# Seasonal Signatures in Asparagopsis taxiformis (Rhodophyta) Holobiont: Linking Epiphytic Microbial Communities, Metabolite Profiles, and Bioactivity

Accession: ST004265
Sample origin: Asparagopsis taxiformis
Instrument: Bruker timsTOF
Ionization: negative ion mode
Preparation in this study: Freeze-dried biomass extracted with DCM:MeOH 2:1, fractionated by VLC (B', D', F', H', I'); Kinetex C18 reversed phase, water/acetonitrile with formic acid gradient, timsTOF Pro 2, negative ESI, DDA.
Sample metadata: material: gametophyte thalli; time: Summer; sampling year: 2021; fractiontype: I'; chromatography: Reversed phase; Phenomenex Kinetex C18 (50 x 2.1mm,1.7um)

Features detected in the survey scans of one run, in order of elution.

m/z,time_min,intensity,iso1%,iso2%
239.060,10.15,2.0e3,-,-
917.618,10.15,1.6e3,-,-
710.265,10.18,1.8e3,-,-
214.835,10.21,2.4e3,-,-
218.831,10.24,2.6e3,-,-
807.528,10.24,1.6e3,-,-
808.279,10.24,1.2e3,-,-
176.949,10.27,2.0e3,-,-
517.288,10.30,3.1e3,-,-
641.305,10.30,1.6e3,-,-
770.488,10.30,1.6e3,-,-
811.512,10.30,1.5e3,-,-
305.002,10.30,1.4e3,-,-
689.318,10.34,1.9e3,-,-
126.922,10.34,1.6e3,-,-
489.379,10.34,1.6e3,-,-
751.536,10.34,1.6e3,-,-
585.528,10.34,1.3e3,-,-
817.559,10.34,1.3e3,-,-
577.446,10.34,1.1e3,-,-
603.465,10.37,2.9e3,-,-
525.210,10.37,1.8e3,-,-
294.179,10.37,1.3e3,-,-
664.490,10.40,3.1e3,-,-
616.460,10.40,2.4e3,-,-
378.296,10.40,1.6e3,-,-
805.466,10.43,2.4e3,-,-
527.204,10.43,1.3e3,-,-
171.139,10.43,1.2e3,-,-
688.443,10.43,1.2e3,-,-
681.469,10.46,1.8e3,-,-
756.563,10.46,1.8e3,-,-
359.263,10.46,1.4e3,-,-
308.197,10.46,1.1e3,-,-
297.047,10.49,3.1e3,-,-
835.556,10.49,2.7e3,61,-
347.298,10.49,1.4e3,-,-
736.528,10.49,1.4e3,-,-
733.501,10.52,2.0e3,-,-
931.455,10.56,3.1e3,-,-
905.439,10.56,2.7e3,-,-
633.437,10.56,2.5e3,-,-
395.389,10.56,2.0e3,-,-
487.364,10.56,1.8e3,-,-
609.393,10.56,1.6e3,-,-
363.185,10.59,2.9e3,-,-
523.338,10.59,2.2e3,-,-
564.463,10.62,3.1e3,-,-
710.264,10.62,2.9e3,-,-
345.283,10.62,2.8e3,-,-
341.173,10.62,1.4e3,-,-
732.329,10.65,3.0e3,-,-
689.435,10.65,2.6e3,-,-
728.257,10.65,2.5e3,-,-
978.644,10.65,2.3e3,-,-
750.303,10.65,2.2e3,-,-
433.263,10.65,1.8e3,-,-
174.841,10.65,1.5e3,-,-
793.542,10.68,2.3e3,-,-
365.284,10.68,2.2e3,-,-
187.877,10.68,1.8e3,-,-
419.301,10.68,1.5e3,-,-
487.401,10.68,1.4e3,-,-
773.633,10.71,2.2e3,63,-
549.422,10.71,2.1e3,-,-
511.260,10.71,2.0e3,-,-
695.473,10.71,1.7e3,-,-
963.624,10.71,1.5e3,-,-
129.056,10.71,1.4e3,-,-
723.454,10.74,3.0e3,-,-
613.328,10.74,3.0e3,-,-
659.378,10.74,2.6e3,-,-
692.578,10.74,2.5e3,-,-
691.434,10.74,2.4e3,-,-
601.355,10.74,2.4e3,-,-
753.546,10.74,2.3e3,-,-
554.362,10.74,2.3e3,-,-
755.426,10.74,2.1e3,-,-
410.265,10.74,1.8e3,-,-
722.302,10.74,1.7e3,-,-
847.636,10.74,1.5e3,-,-
537.350,10.74,1.3e3,-,-
550.385,10.78,3.0e3,-,-
718.960,10.78,2.8e3,-,-
719.716,10.78,2.6e3,-,-
718.918,10.78,2.6e3,-,-
425.185,10.78,2.6e3,-,-
719.859,10.78,2.5e3,-,-
719.744,10.78,2.5e3,-,-
718.860,10.78,2.4e3,101,-
718.828,10.78,2.3e3,-,-
718.803,10.78,2.3e3,130,-
849.573,10.78,2.3e3,-,-
720.022,10.78,2.2e3,-,-
569.282,10.78,2.1e3,-,-
719.913,10.78,2.0e3,-,-
705.509,10.78,2.0e3,-,-
669.604,10.78,2.0e3,-,-
765.553,10.78,1.9e3,-,-
691.521,10.78,1.9e3,-,-
704.881,10.78,1.9e3,-,-
121.029,10.78,1.9e3,-,-
705.206,10.78,1.8e3,-,-
704.810,10.78,1.7e3,-,-
618.281,10.78,1.7e3,-,-
704.936,10.78,1.7e3,-,-
671.296,10.78,1.5e3,-,-
253.093,10.81,3.2e3,-,-
697.618,10.81,3.2e3,-,-
525.310,10.81,3.1e3,-,-
661.578,10.81,3.0e3,-,-
779.517,10.81,2.9e3,66,-
719.674,10.81,2.6e3,-,-
1173.761,10.81,2.5e3,76,-
718.735,10.81,2.4e3,110,-
719.812,10.81,2.3e3,73,-
779.570,10.81,2.0e3,-,-
705.486,10.81,1.8e3,-,-
313.114,10.81,1.8e3,-,-
174.077,10.81,1.7e3,-,-
681.490,10.81,1.6e3,-,-
311.117,10.84,2.9e3,-,-
145.033,10.84,2.1e3,-,-
625.399,10.84,1.8e3,-,-
734.590,10.84,1.7e3,-,-
732.438,10.87,2.7e3,-,-
733.434,10.87,2.4e3,-,-
757.525,10.87,1.9e3,-,-
359.262,10.87,1.6e3,-,-
629.367,10.87,1.6e3,-,-
666.305,10.87,1.6e3,-,-
863.587,10.87,1.5e3,-,-
477.387,10.90,2.3e3,-,-
502.419,10.90,2.2e3,-,-
275.055,10.90,1.8e3,-,-
653.358,10.90,1.6e3,-,-
932.316,10.93,2.5e3,-,-
724.456,10.93,1.9e3,-,-
339.200,10.93,1.5e3,-,-
418.343,10.96,3.1e3,-,-
284.262,10.96,3.0e3,-,-
683.336,10.96,2.8e3,-,-
761.572,10.96,2.7e3,75,77
702.302,10.96,1.8e3,-,-
605.445,10.96,1.8e3,-,-
170.845,10.96,1.8e3,-,-
115.921,10.96,1.4e3,-,-
759.616,11.00,2.8e3,-,-
875.590,11.00,2.7e3,-,-
383.174,11.00,2.7e3,-,-
528.450,11.00,2.2e3,-,-
918.300,11.00,2.0e3,-,-
591.429,11.00,1.3e3,-,-
174.841,11.03,1.5e3,-,-
607.372,11.03,1.5e3,-,-
531.372,11.06,2.5e3,-,-
610.541,11.06,2.5e3,-,-
721.546,11.06,2.4e3,-,-
433.263,11.06,1.8e3,-,-
658.563,11.06,1.5e3,-,-
808.278,11.06,1.4e3,-,-
1000.513,11.08,2.9e3,63,-
237.098,11.08,2.8e3,-,-
288.779,11.08,2.7e3,-,-
187.877,11.08,2.4e3,-,-
624.557,11.08,2.3e3,-,-
600.513,11.08,2.3e3,-,-
846.637,11.08,2.1e3,-,-
813.371,11.08,1.8e3,-,-
749.540,11.08,1.8e3,-,-
357.247,11.08,1.7e3,-,-
163.043,11.08,1.7e3,-,-
254.987,11.08,1.5e3,-,-
171.139,11.08,1.4e3,-,-
553.312,11.08,1.1e3,-,-
792.546,11.10,2.8e3,-,-
320.998,11.10,2.8e3,-,-
709.489,11.10,2.6e3,-,-
196.843,11.10,2.4e3,-,-
302.987,11.10,2.2e3,-,-
144.965,11.10,2.1e3,-,-
781.513,11.10,2.1e3,-,-
214.835,11.10,1.9e3,-,-
575.432,11.10,1.9e3,-,-
912.497,11.10,1.6e3,-,-
545.210,11.10,1.6e3,-,-
198.839,11.10,1.4e3,-,-
451.451,11.10,1.2e3,-,-
688.947,11.10,1.2e3,-,-
688.158,11.10,1.1e3,151,-
609.451,11.13,2.2e3,-,-
341.175,11.13,2.2e3,-,-
199.170,11.13,1.9e3,-,-
799.354,11.13,1.6e3,-,-
447.235,11.13,1.6e3,-,-
179.038,11.13,1.4e3,-,-
171.102,11.13,1.4e3,-,-
294.179,11.13,1.3e3,-,-
127.001,11.15,2.7e3,-,-
659.429,11.15,2.6e3,-,-
